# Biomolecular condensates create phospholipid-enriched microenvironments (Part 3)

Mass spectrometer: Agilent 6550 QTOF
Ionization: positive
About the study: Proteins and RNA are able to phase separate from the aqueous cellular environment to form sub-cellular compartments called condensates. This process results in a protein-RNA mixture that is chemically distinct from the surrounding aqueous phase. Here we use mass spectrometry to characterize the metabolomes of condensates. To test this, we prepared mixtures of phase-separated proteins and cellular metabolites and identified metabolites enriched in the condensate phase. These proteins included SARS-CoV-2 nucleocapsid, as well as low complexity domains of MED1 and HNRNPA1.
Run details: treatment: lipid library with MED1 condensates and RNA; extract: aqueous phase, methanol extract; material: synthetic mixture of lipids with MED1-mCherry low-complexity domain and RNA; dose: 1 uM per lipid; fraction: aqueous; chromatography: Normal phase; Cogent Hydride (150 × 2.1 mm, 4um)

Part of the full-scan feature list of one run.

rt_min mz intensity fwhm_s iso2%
26.62 203.101 2.3e5 49 -
26.62 292.109 6.4e4 48 -
26.62 165.049 5.3e4 49 -
26.62 263.231 4.8e4 49 -
26.64 307.109 7.7e6 48 2
26.64 293.170 1.4e6 48 -
26.64 225.144 1.3e6 49 -
26.64 321.125 1.3e6 49 -
26.64 325.197 9.8e5 50 -
26.64 311.181 9.1e5 50 -
26.64 294.096 2.2e5 48 -
26.64 235.088 1.4e5 49 -
26.64 310.230 1.1e5 49 -
26.64 239.157 6.9e4 48 -
26.64 209.147 5.0e4 49 -
26.64 249.179 4.2e4 49 -
26.64 267.118 4.1e4 49 -
26.64 174.070 4.0e4 49 -
26.64 160.055 4.0e4 49 -
26.66 293.177 1.4e6 44 -
26.66 225.150 1.3e6 44 -
26.66 311.188 9.3e5 44 -
26.66 277.182 5.6e5 44 -
26.66 237.114 5.1e5 44 -
26.66 235.171 4.1e5 44 -
26.66 223.207 3.8e5 44 -
26.66 251.238 3.8e5 44 -
26.66 237.223 2.6e5 44 -
26.66 310.204 2.4e5 44 -
26.66 343.112 1.5e5 44 -
26.66 165.092 5.3e4 44 -
26.66 263.237 4.7e4 44 -
26.67 325.203 9.5e5 44 -
26.67 294.208 5.7e5 44 -
26.67 219.139 1.5e5 44 -
26.67 209.191 1.3e5 44 -
26.67 222.122 1.2e5 44 -
26.67 310.237 1.1e5 44 -
26.67 238.144 6.3e4 44 -
26.67 257.176 6.0e4 44 -
26.67 209.154 5.1e4 44 -
26.69 293.093 2.0e6 48 -
26.71 118.087 6.7e4 44 -
26.71 265.181 6.2e4 44 -
26.71 269.140 5.6e4 44 -
26.76 315.081 2.7e5 44 -
26.76 238.117 8.2e4 44 -
26.76 239.164 7.0e4 44 -
26.76 174.077 4.0e4 44 -
26.77 295.203 1.2e5 44 -
26.77 302.198 1.0e5 44 -
26.77 224.210 6.8e4 44 -
26.77 292.115 6.4e4 44 -
26.77 149.060 4.5e4 44 -
26.79 267.124 4.2e4 44 -
26.84 149.024 8.8e4 44 -
26.84 267.160 4.4e4 44 -
26.84 249.186 3.9e4 44 -
26.86 312.191 1.8e5 44 -
26.87 346.011 4.0e4 44 -
26.91 321.131 1.3e6 44 -
27.04 255.124 5.3e4 44 -
27.07 235.094 1.5e5 44 -
27.07 160.061 4.6e4 44 -
27.12 197.155 8.3e4 44 -
27.14 308.119 9.2e5 44 -
27.14 294.103 2.3e5 44 -
27.40 325.197 9.2e5 20 -
27.40 311.182 8.9e5 20 -
27.40 294.201 5.3e5 20 -
27.40 277.175 5.2e5 20 -
27.40 235.164 3.9e5 20 -
27.40 223.201 3.6e5 20 -
27.40 294.174 2.6e5 20 -
27.40 310.198 2.2e5 20 -
27.40 309.201 1.9e5 20 -
27.40 343.106 1.3e5 20 -
27.40 238.111 7.5e4 20 -
27.40 279.155 7.2e4 20 -
27.40 252.235 6.3e4 20 -
27.45 308.113 9.3e5 20 -
27.45 237.216 2.3e5 20 -
27.45 203.101 2.0e5 20 -
27.45 322.128 1.7e5 20 -
27.45 209.185 1.2e5 20 -
27.45 209.148 5.3e4 20 -
27.45 165.086 4.9e4 20 -
27.45 351.223 4.6e4 20 -
27.45 279.187 4.1e4 20 -
27.50 295.197 1.2e5 20 -
27.50 253.139 6.9e4 20 -
27.50 118.081 6.1e4 20 -
27.50 255.118 5.0e4 20 -
27.50 267.153 4.2e4 20 -
27.50 267.118 4.1e4 20 -
27.52 149.018 8.6e4 20 -
27.52 169.081 7.5e4 20 -
27.52 115.034 4.6e4 20 -
27.57 309.114 1.7e5 20 -
27.57 235.088 1.6e5 20 -
27.57 269.134 5.2e4 20 -
27.57 238.220 4.1e4 20 -
27.62 293.170 1.3e6 20 -
27.62 225.144 1.3e6 20 -
27.62 251.232 3.5e5 20 -
27.62 315.075 2.7e5 20 -
27.62 197.148 8.5e4 20 -
27.62 249.103 7.6e4 20 -
27.62 224.203 6.6e4 20 -
27.62 257.170 5.8e4 20 -
27.62 174.071 4.1e4 20 -
27.62 141.086 3.8e4 20 -
27.62 215.123 3.8e4 20 -
27.67 307.110 8.2e6 20 -
27.67 293.094 2.4e6 20 2
27.67 321.125 1.3e6 20 -
27.67 312.185 1.8e5 20 -
27.67 219.133 1.4e5 20 -
27.67 302.191 9.9e4 20 -
27.67 149.054 4.1e4 20 -
28.79 226.146 1.7e5 11 -
28.79 255.117 4.9e4 11 -
28.84 237.107 4.8e5 11 -
28.84 235.087 1.7e5 11 -
28.84 209.111 1.1e5 11 -
28.84 343.106 1.1e5 11 -
28.84 222.115 1.0e5 11 -
28.84 302.191 9.4e4 11 -
28.84 165.085 4.5e4 11 -
28.84 115.033 4.3e4 11 -
28.84 267.153 4.2e4 11 -
28.89 307.109 8.6e6 11 -
28.89 321.124 1.4e6 11 -
28.89 293.170 1.3e6 11 -
28.89 225.143 1.2e6 11 -
28.89 325.196 9.1e5 11 -
28.89 311.181 8.4e5 11 3
28.89 329.091 7.8e5 11 -
28.89 221.112 7.1e5 11 -
28.89 294.201 5.2e5 11 -
28.89 277.175 4.9e5 11 -
28.89 235.164 3.8e5 11 -
28.89 251.231 3.4e5 11 -
28.89 294.096 3.1e5 11 -
28.89 310.197 2.0e5 11 -
28.89 219.132 1.3e5 11 -
28.89 209.184 1.2e5 11 -
28.89 295.196 1.1e5 11 -
28.89 197.148 9.0e4 11 -
28.89 249.102 6.9e4 11 -
28.89 224.203 6.0e4 11 -
28.89 257.169 5.7e4 11 -
28.89 265.174 5.3e4 11 -
28.89 269.133 5.1e4 11 -
28.89 209.147 5.0e4 11 -
28.89 291.190 4.8e4 11 -
28.89 165.049 4.7e4 11 -
28.89 174.070 4.1e4 11 -
28.89 267.118 3.8e4 11 -
